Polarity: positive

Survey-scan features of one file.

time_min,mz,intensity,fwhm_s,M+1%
15.74,546.503,4.7e2,162,-
15.74,933.630,2.7e2,9,-
15.75,548.519,6.6e2,157,-
15.75,496.488,6.1e2,95,-
15.75,498.504,3.8e2,80,40
15.75,526.534,4.4e2,74,-
15.76,522.504,7.1e2,162,-
15.76,528.434,2.8e2,59,-
15.76,547.505,2.7e2,49,-
15.76,612.548,2.1e2,8,-
15.77,533.488,2.7e2,89,-
15.77,465.421,2.1e2,36,-
15.78,538.534,7.0e2,149,-
15.78,932.628,5.4e2,14,59
15.78,572.514,4.0e2,33,-
15.78,551.537,3.6e2,81,-
15.78,509.491,3.4e2,68,-
15.78,575.538,2.9e2,50,-
15.78,559.503,2.1e2,20,-
15.79,540.550,4.9e2,67,-
15.79,549.523,3.4e2,60,-
15.79,558.502,3.2e2,163,-
15.79,596.611,2.6e2,14,-
15.79,450.407,2.1e2,55,-
15.80,586.530,3.4e2,116,51
15.80,622.623,3.3e2,15,43
15.80,570.494,2.9e2,28,-
15.80,452.421,2.5e2,60,-
15.80,598.536,2.4e2,37,-
15.80,660.641,2.2e2,56,-
15.80,476.429,2.2e2,5,-
15.80,532.487,4.7e2,171,-
15.80,480.455,4.0e2,49,-
15.80,440.389,3.0e2,6,-
15.80,395.226,2.9e2,7,-
15.80,438.401,2.4e2,21,-
15.80,581.576,2.2e2,4,-
15.80,467.432,2.1e2,76,-
15.81,537.521,3.8e2,75,-
15.81,539.537,3.1e2,80,-
15.81,544.489,3.0e2,112,-
15.81,589.551,2.4e2,42,-
15.81,479.442,2.1e2,91,-
15.82,524.520,6.8e2,80,47
15.82,560.519,4.9e2,159,-
15.82,573.510,2.2e2,12,-
15.83,476.425,2.1e2,36,-
15.84,562.535,6.8e2,151,-
15.85,614.542,3.5e2,8,-
15.85,561.521,2.8e2,47,-
15.85,582.600,2.6e2,3,-
15.85,505.456,2.1e2,105,-
15.86,574.536,4.8e2,61,-
15.86,535.506,3.2e2,76,-
15.86,556.472,2.3e2,11,-
15.86,550.535,7.6e2,149,-
15.86,531.433,4.1e2,5,-
15.86,584.516,2.5e2,14,-
15.86,464.424,2.4e2,62,-
15.87,628.572,2.2e2,6,-
15.88,541.554,2.1e2,47,-
15.89,588.550,4.4e2,147,-
15.89,525.518,3.0e2,36,-
15.91,552.550,6.9e2,126,-
15.91,576.550,6.2e2,148,-
15.91,564.550,7.3e2,101,-
15.92,578.566,6.4e2,145,-
15.94,648.642,2.9e2,57,-
15.95,566.565,6.1e2,148,-
15.95,531.443,3.0e2,3,-
15.95,614.558,3.0e2,6,-
15.96,614.544,3.7e2,12,-
15.96,553.553,3.0e2,55,-
15.96,575.533,2.5e2,14,-
15.96,619.600,2.1e2,26,-
15.97,565.551,3.7e2,140,-
15.97,284.301,2.4e2,8,-
15.97,642.587,2.4e2,38,-
15.98,454.414,2.9e2,5,-
15.98,570.487,2.8e2,14,-
16.00,567.568,2.8e2,74,-
16.00,650.655,2.5e2,29,-
16.01,579.569,3.2e2,52,-
16.01,636.639,3.0e2,63,49
16.02,563.537,3.4e2,64,-
16.02,596.606,2.7e2,26,-
16.02,572.509,3.5e2,7,-
16.02,610.624,2.6e2,63,-
16.03,656.593,2.1e2,25,-
16.04,310.316,3.5e2,6,25
16.05,554.564,4.6e2,79,-
16.05,577.552,3.1e2,35,-
16.06,600.545,3.5e2,72,-
16.07,568.579,4.3e2,132,-
16.07,628.577,2.6e2,50,-
16.07,531.455,2.5e2,26,-
16.08,612.545,2.3e2,4,-
16.08,634.627,3.3e2,75,-
16.10,590.565,5.5e2,145,-
16.10,556.472,2.3e2,15,-
16.11,482.468,3.6e2,13,-
16.11,605.582,2.4e2,66,-
16.11,589.554,2.2e2,10,-
16.12,615.537,2.1e2,3,-
16.12,445.342,2.1e2,14,-
16.13,482.460,3.6e2,5,-
16.13,440.385,3.3e2,8,-
16.13,545.479,2.2e2,17,-
16.13,619.592,2.1e2,3,-
16.15,561.513,2.7e2,10,-
16.15,603.566,2.1e2,48,-
16.16,614.540,3.5e2,10,-
16.16,607.599,2.3e2,41,-
16.16,519.469,2.2e2,24,-
16.17,612.542,2.1e2,9,-
16.17,489.411,2.1e2,24,-
16.18,685.531,2.6e2,15,-
16.18,716.568,2.4e2,9,56
16.18,547.498,2.4e2,10,-
16.21,640.593,2.1e2,6,-
16.22,572.515,3.0e2,5,-
16.22,549.517,2.8e2,10,-
16.23,596.612,2.4e2,6,-
16.23,479.430,2.2e2,4,-
16.24,438.399,2.4e2,27,-
16.24,615.534,2.1e2,7,-
16.25,628.196,2.6e2,4,-
16.26,628.200,2.8e2,4,63
16.26,589.543,2.4e2,10,-
16.28,630.595,3.0e2,87,-
16.28,529.443,2.1e2,29,-
16.28,491.435,2.1e2,31,-
16.29,593.582,2.7e2,24,-
16.29,610.618,2.3e2,7,-
16.30,440.367,2.7e2,7,-
16.31,542.455,2.2e2,7,-
16.32,572.500,3.4e2,5,-
16.32,607.297,2.8e2,4,47
16.33,646.626,2.7e2,39,42
16.33,553.549,2.4e2,33,-
16.33,619.587,2.1e2,7,-
16.34,621.608,2.1e2,14,-
16.35,642.587,2.1e2,29,-
16.35,577.553,2.4e2,5,-
16.36,579.565,2.7e2,38,-
16.36,644.609,2.6e2,58,-
16.36,607.596,2.4e2,22,-
16.37,582.594,3.5e2,38,-
16.37,581.583,2.6e2,81,-
16.37,440.361,2.2e2,5,-
16.37,556.476,2.1e2,7,-
16.38,660.637,2.3e2,20,-
16.41,832.636,2.6e2,7,55
16.42,662.655,2.5e2,66,49
16.43,440.367,2.5e2,4,-
16.44,788.611,3.5e2,6,48
16.44,624.639,2.5e2,25,42
16.46,574.531,3.5e2,12,-
16.46,537.516,2.9e2,5,-
16.46,596.615,2.6e2,3,-
16.46,498.503,2.2e2,15,-
16.46,391.297,2.1e2,42,-
16.47,744.584,4.2e2,7,49
16.48,572.497,3.2e2,4,-
16.48,565.543,2.8e2,9,-
16.48,628.570,2.5e2,16,-
16.49,101.073,4.5e2,116,-
16.50,700.562,4.9e2,7,46
16.50,447.338,3.8e2,4,-
16.51,563.524,2.6e2,4,-
16.52,440.368,3.0e2,15,-
16.52,670.591,2.2e2,16,-
16.54,656.545,5.5e2,4,50
16.55,542.454,2.2e2,9,-
16.56,612.516,5.0e2,6,55
16.58,610.186,1.3e3,8,61
16.58,568.481,3.9e2,7,53
16.59,572.488,3.2e2,11,-
16.60,614.533,3.6e2,20,-
16.60,529.432,2.9e2,14,-
16.60,482.466,2.3e2,5,-
16.61,581.578,2.4e2,11,-
16.62,656.572,3.0e2,11,-
16.62,570.480,2.7e2,25,-
16.62,480.452,3.8e2,72,-
16.63,482.450,3.4e2,7,-
16.63,485.390,2.6e2,87,-
16.63,600.545,2.1e2,5,-
16.63,465.412,2.1e2,9,-
16.64,489.411,2.1e2,6,-
16.66,391.281,2.1e3,3,-
16.66,392.292,8.0e2,4,-
16.66,413.273,5.6e2,4,31
16.66,149.027,5.5e2,4,12
16.66,279.167,3.1e2,5,22
16.66,803.548,2.9e2,3,53
16.66,454.404,2.5e2,10,-
16.66,167.039,2.1e2,4,-
16.67,621.608,2.3e2,10,-
16.67,572.518,2.2e2,5,-
16.68,595.597,2.1e2,80,-
16.68,465.417,2.1e2,11,-
16.68,393.306,3.2e2,3,-
16.69,371.318,3.8e2,4,-
16.69,561.509,2.3e2,25,-
16.70,561.517,2.2e2,6,-
16.71,531.459,2.1e2,19,-
16.73,392.299,2.6e2,4,-
16.73,525.518,2.1e2,11,-
16.74,614.536,3.4e2,9,-
16.75,619.590,2.2e2,11,-
16.76,563.529,2.6e2,27,-
16.77,481.441,2.1e2,4,-
16.78,551.532,3.0e2,16,-
16.79,591.567,2.2e2,6,-
16.79,615.531,2.1e2,9,-
16.79,468.430,2.8e2,5,-
16.79,440.365,2.3e2,6,-
16.80,482.463,2.8e2,3,-
16.80,521.482,2.4e2,4,-
16.80,698.616,2.1e2,5,-
16.81,535.499,2.7e2,33,-
16.81,537.518,2.4e2,4,-
16.82,658.519,2.5e2,43,-
16.82,640.574,2.1e2,13,-
16.83,619.592,2.3e2,3,-
16.84,605.573,2.4e2,6,-
16.84,575.522,2.3e2,5,-
16.84,601.525,2.2e2,6,-
16.84,670.613,2.1e2,8,-
16.85,536.168,1.5e3,5,56
16.85,528.430,2.9e2,29,-
16.85,493.446,2.4e2,19,-
16.85,624.635,2.1e2,8,-
16.85,559.492,2.1e2,4,-
16.86,594.595,4.9e2,96,-
16.86,581.585,2.1e2,10,-
16.90,624.626,2.5e2,4,-
16.90,526.438,2.1e2,8,-
16.93,610.615,2.8e2,4,-
16.95,764.534,2.9e2,4,-
16.95,542.461,2.1e2,5,-
16.95,491.431,2.1e2,30,-
16.95,563.483,6.9e2,4,-
16.96,585.479,2.7e2,6,-
16.96,539.530,2.5e2,24,-
16.97,587.506,2.1e2,6,-
16.99,551.527,2.7e2,5,-
17.01,338.344,1.0e3,4,30
17.01,539.533,2.8e2,8,-
17.01,567.566,2.7e2,47,-
17.01,464.421,2.4e2,15,-
17.01,481.448,2.2e2,30,-
17.01,449.387,2.2e2,47,-
17.02,608.608,5.1e2,122,-
17.02,630.592,3.5e2,59,-
17.02,660.638,3.2e2,71,-
17.02,440.367,3.0e2,11,-
17.02,698.615,2.6e2,19,-
17.02,581.582,2.6e2,32,-
17.02,670.598,2.5e2,12,-
17.02,638.652,2.5e2,24,-
17.02,476.422,2.5e2,85,-
17.02,525.513,2.4e2,12,-
17.03,606.595,5.6e2,140,50
17.03,604.581,5.0e2,143,49
17.03,454.412,4.4e2,22,-
17.03,632.610,4.3e2,134,-
17.03,602.565,4.1e2,145,-
17.03,610.623,3.3e2,3,-
17.03,549.513,3.2e2,86,-
17.03,484.391,3.2e2,125,-
17.03,612.541,2.9e2,28,-
17.03,573.486,2.8e2,3,-
17.03,642.586,2.8e2,41,-
17.03,621.608,2.7e2,43,-
17.03,493.449,2.6e2,15,-
17.03,640.575,2.1e2,9,-
17.04,570.482,3.1e2,39,-
17.04,628.567,2.9e2,30,-
17.04,600.548,2.9e2,5,-
17.04,624.638,2.7e2,8,-
17.04,684.603,2.7e2,28,-
17.04,584.506,2.4e2,14,-
17.04,626.564,2.3e2,12,-
17.04,461.385,2.2e2,71,-
17.04,526.431,2.1e2,17,-
17.05,616.578,3.6e2,149,-
17.05,650.648,3.1e2,8,-
17.05,531.459,2.6e2,23,-
17.05,561.511,2.4e2,7,-
17.05,463.402,2.3e2,25,-
17.06,614.536,4.2e2,41,56
17.06,664.669,2.6e2,9,44
17.06,452.419,2.8e2,32,-
17.07,634.623,4.6e2,77,-
17.07,656.585,2.9e2,61,-
17.07,495.465,2.5e2,53,-
17.07,511.500,2.3e2,53,-
17.07,603.560,2.3e2,17,-
17.07,601.531,2.1e2,5,-
17.09,594.593,5.8e2,50,-
17.09,582.593,4.2e2,42,-
17.09,579.563,3.2e2,21,-
17.09,491.435,2.3e2,19,-
17.10,524.515,5.2e2,63,-
17.10,596.609,4.1e2,56,43
17.10,512.517,3.0e2,95,-
17.10,498.503,2.5e2,65,-
17.11,564.548,6.2e2,45,-
17.11,598.534,2.3e2,16,-
17.12,636.638,4.2e2,60,-
17.12,593.580,3.1e2,66,-
17.12,573.488,2.9e2,4,-
17.12,438.401,2.7e2,79,-
17.12,553.553,2.6e2,5,-
17.12,584.517,2.5e2,7,-
17.12,467.432,2.2e2,11,-
17.12,591.562,2.8e2,30,-
17.12,571.481,2.6e2,24,-
17.12,595.596,2.5e2,41,-
17.12,587.521,2.4e2,11,-
17.13,607.590,2.9e2,15,-
17.13,619.594,2.6e2,14,-
17.14,580.580,5.6e2,144,-
17.14,646.623,3.8e2,88,-
17.14,517.446,2.4e2,38,-
17.14,672.637,2.1e2,14,-
17.15,496.483,3.9e2,56,-
17.15,662.653,3.1e2,59,-
17.16,528.431,3.4e2,52,-
17.16,450.407,2.5e2,71,-
17.16,658.628,2.4e2,11,-
17.16,502.436,2.2e2,22,-
17.17,574.531,4.4e2,71,55
17.17,551.536,3.1e2,8,-
17.17,529.443,2.7e2,13,-
17.17,542.454,2.5e2,6,-
17.17,516.449,2.2e2,4,-
17.17,589.542,2.2e2,4,-
17.17,678.682,2.1e2,13,-
17.17,654.601,2.3e2,5,-
17.17,436.393,2.1e2,46,-
17.18,523.501,3.1e2,32,-
17.18,633.602,2.4e2,6,-
17.19,764.537,5.5e2,6,49
17.19,750.526,4.0e2,6,64
17.19,694.507,2.2e2,6,-
17.20,763.521,4.9e2,6,-
17.20,618.595,4.9e2,135,-
17.20,663.463,3.8e2,7,47
17.20,482.468,3.0e2,6,-
17.20,624.639,2.8e2,12,48
17.20,635.625,2.5e2,15,-
17.20,451.401,2.3e2,51,-
17.21,553.549,2.7e2,31,-
17.22,572.493,3.9e2,17,-
17.22,537.515,3.2e2,73,-
17.23,622.623,4.6e2,116,52
17.23,526.438,2.2e2,8,-
17.23,698.625,2.1e2,20,-
17.24,494.469,4.0e2,74,-
17.25,592.581,6.0e2,143,-
17.25,554.561,3.5e2,54,-
17.25,468.448,2.5e2,5,-
17.25,491.432,2.1e2,4,-
17.26,698.616,2.3e2,4,-
17.27,654.594,2.1e2,6,-
17.28,620.610,5.1e2,129,-
17.28,610.623,3.6e2,35,-
17.28,419.330,2.6e2,19,-
17.28,525.516,2.5e2,26,-
17.28,573.501,2.5e2,12,-
17.28,631.590,2.1e2,38,-
17.29,510.501,4.3e2,52,-
17.29,591.560,2.7e2,31,-
17.29,475.401,2.1e2,27,-
17.30,684.205,5.3e2,8,64
17.30,605.576,2.8e2,16,-
17.30,561.507,2.6e2,8,-
17.30,674.654,2.6e2,23,-
17.31,542.455,2.4e2,35,-
17.33,556.473,2.8e2,26,-
17.34,650.652,3.5e2,79,-
17.34,440.362,2.4e2,4,-
17.36,648.638,4.1e2,66,-
17.36,554.565,3.1e2,3,-
17.36,628.569,2.7e2,7,-
17.36,589.544,2.4e2,15,-
17.36,463.403,2.4e2,26,-
17.36,664.673,2.4e2,5,-
17.36,571.485,2.3e2,17,-
17.36,619.594,2.3e2,4,-
17.37,586.527,3.3e2,10,-
17.37,644.606,3.2e2,73,-
17.37,482.465,3.2e2,5,-
17.37,577.547,2.9e2,59,-
17.37,674.647,2.6e2,5,-
17.37,607.597,2.4e2,5,-
17.37,531.457,2.4e2,10,-
